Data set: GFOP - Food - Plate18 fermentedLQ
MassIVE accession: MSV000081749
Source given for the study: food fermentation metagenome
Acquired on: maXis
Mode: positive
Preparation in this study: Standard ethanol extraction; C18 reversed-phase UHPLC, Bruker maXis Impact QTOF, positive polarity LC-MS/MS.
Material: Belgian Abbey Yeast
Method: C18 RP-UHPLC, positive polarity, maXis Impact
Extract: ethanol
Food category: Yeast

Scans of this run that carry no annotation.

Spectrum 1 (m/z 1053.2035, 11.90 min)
# s (over 25%)
1018.706,1019.208,1019.709,1020.211
# m (5 to 25%)
1020.712
# w (up to 5%)
1021.214

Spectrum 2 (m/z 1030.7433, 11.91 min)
# s (over 25%)
1026.692,1027.194,1027.696,1028.197
# m (5 to 25%)
117.091,175.132,186.124,389.254,447.295,505.337,563.377,621.420,679.459,737.503,795.540,853.587,911.630,1028.705,1029.202,1030.747
# w (up to 5%)
215.145,969.673

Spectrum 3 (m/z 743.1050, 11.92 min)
# s (over 25%)
686.801,687.135,687.469,687.803
# m (5 to 25%)
688.136

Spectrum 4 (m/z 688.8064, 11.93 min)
# s (over 25%)
686.801,687.135

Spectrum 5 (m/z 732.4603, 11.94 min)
# s (over 25%)
686.800,687.135,687.470,687.804
# m (5 to 25%)
688.138

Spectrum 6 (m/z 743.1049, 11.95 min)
# s (over 25%)
686.802,687.137,687.470,687.807
# m (5 to 25%)
688.141
# w (up to 5%)
688.472

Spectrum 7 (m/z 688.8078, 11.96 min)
# s (over 25%)
686.802,687.136

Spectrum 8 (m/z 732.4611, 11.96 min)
# s (over 25%)
686.802,687.135,687.470,687.804
# m (5 to 25%)
688.138,706.483
# w (up to 5%)
688.475,706.153,706.814

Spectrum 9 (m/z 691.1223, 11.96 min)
# s (over 25%)
687.470,687.805,688.139
# m (5 to 25%)
687.136,688.473
# w (up to 5%)
688.808

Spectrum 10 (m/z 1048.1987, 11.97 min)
# s (over 25%)
1018.707,1019.209,1019.709
# m (5 to 25%)
1020.214,1020.716

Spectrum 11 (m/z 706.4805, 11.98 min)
# s (over 25%)
686.802,687.136,687.471,706.484
# m (5 to 25%)
687.805,688.140

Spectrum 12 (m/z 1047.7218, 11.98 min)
# s (over 25%)
1018.707,1019.208,1019.712,1047.727
# m (5 to 25%)
1020.214,1020.712
